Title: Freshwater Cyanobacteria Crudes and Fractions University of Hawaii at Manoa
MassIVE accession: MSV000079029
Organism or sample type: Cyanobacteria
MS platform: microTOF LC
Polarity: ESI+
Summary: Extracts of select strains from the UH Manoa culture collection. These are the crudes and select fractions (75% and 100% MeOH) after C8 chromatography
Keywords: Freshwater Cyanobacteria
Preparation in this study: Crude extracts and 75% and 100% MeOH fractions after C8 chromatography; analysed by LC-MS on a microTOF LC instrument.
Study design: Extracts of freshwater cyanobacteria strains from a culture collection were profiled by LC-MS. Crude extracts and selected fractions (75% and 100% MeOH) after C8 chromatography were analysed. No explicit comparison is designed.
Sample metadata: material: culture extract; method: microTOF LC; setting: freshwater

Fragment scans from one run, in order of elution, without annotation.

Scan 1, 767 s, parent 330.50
mz, RA (%)
209.88, 36
227.90, 32
228.89, 17
237.89, 45
245.90, 42
263.91, 100
264.92, 38
265.91, 21
272.91, 17
287.91, 21

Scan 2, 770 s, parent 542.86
mz, RA (%)
314.86, 31
392.84, 46
408.84, 40
410.85, 74
428.86, 100
446.88, 74
476.77, 32
485.83, 42
493.80, 32
508.80, 33

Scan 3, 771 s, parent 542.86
mz, RA (%)
314.86, 45
333.89, 36
374.83, 33
382.80, 34
392.84, 100
412.83, 32
428.86, 100
446.87, 69
462.84, 42
465.08, 36

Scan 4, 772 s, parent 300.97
mz, RA (%)
198.96, 22
216.95, 27
218.98, 21
224.42, 22
224.91, 31
232.89, 22
234.97, 31
240.95, 34
258.96, 100
278.41, 21

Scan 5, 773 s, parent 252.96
mz, RA (%)
177.42, 21
182.42, 28
198.93, 96
203.94, 34
208.93, 23
212.93, 26
216.94, 66
234.96, 100
235.97, 39
253.02, 31

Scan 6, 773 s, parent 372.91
mz, RA (%)
272.93, 38
289.49, 44
297.50, 40
318.87, 100
319.88, 39
320.88, 58
336.88, 76
346.88, 58
354.90, 68
372.91, 57

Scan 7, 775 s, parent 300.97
mz, RA (%)
158.90, 19
198.93, 18
212.87, 20
216.95, 41
234.96, 54
240.95, 70
242.44, 24
258.96, 100
261.92, 28
290.92, 19

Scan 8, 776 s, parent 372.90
mz, RA (%)
270.49, 18
293.36, 19
296.83, 18
314.90, 24
318.88, 77
336.89, 82
337.90, 38
346.88, 24
354.90, 100
372.90, 25

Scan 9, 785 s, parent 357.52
mz, RA (%)
233.87, 29
254.89, 60
258.91, 28
268.35, 30
274.98, 27
276.92, 76
294.93, 100
312.94, 45
318.94, 29
338.21, 27

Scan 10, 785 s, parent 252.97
mz, RA (%)
190.93, 29
198.43, 21
198.94, 52
199.94, 37
210.94, 22
216.94, 55
234.95, 75
236.00, 33
251.02, 58
252.97, 100

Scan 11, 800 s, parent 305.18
mz, RA (%)
162.89, 29
227.87, 20
242.13, 23
251.85, 6
284.72, 23
303.61, 5
304.89, 5
305.17, 100

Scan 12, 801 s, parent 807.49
mz, RA (%)
180.10, 18
198.98, 43
216.99, 22
341.21, 27
484.85, 20
604.64, 20
626.53, 20
751.55, 18
805.48, 46
807.49, 100

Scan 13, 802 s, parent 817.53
mz, RA (%)
184.08, 40
186.09, 19
313.28, 59
353.27, 23
424.07, 21
591.51, 100
592.51, 29
632.05, 18
815.50, 28
817.52, 49

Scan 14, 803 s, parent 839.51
mz, RA (%)
583.27, 35
584.27, 28
592.37, 15
615.52, 21
617.51, 16
644.02, 13
785.57, 15
790.65, 13
837.53, 18
839.52, 100

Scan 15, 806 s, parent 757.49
mz, RA (%)
169.08, 23
366.15, 28
440.40, 31
497.14, 22
585.46, 100
586.48, 31
587.48, 38
590.49, 22
741.49, 36
757.48, 75

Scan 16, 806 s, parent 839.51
mz, RA (%)
329.04, 10
583.27, 39
584.26, 26
591.52, 13
615.50, 9
616.49, 13
617.52, 11
777.55, 15
837.52, 25
839.51, 100

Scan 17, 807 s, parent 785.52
mz, RA (%)
195.01, 29
573.51, 32
611.47, 36
613.49, 100
614.49, 38
615.51, 30
767.49, 41
768.50, 38
769.52, 29
785.51, 51

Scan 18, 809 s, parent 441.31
mz, RA (%)
294.89, 20
301.15, 20
315.19, 23
316.18, 24
327.22, 17
383.28, 20
385.21, 19
399.09, 20
399.24, 24
441.31, 100

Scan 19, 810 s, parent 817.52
mz, RA (%)
184.07, 31
353.28, 30
379.68, 13
579.28, 24
588.44, 14
589.50, 20
591.51, 100
592.51, 33
815.54, 16
817.53, 62

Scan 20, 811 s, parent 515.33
mz, RA (%)
249.10, 19
251.05, 27
293.85, 20
303.17, 18
388.83, 28
455.41, 23
475.85, 22
512.32, 34
513.38, 20
515.34, 100

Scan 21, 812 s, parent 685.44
mz, RA (%)
230.64, 21
241.09, 32
253.15, 24
429.20, 26
475.36, 23
497.33, 22
680.09, 30
683.44, 61
685.44, 100
685.65, 21
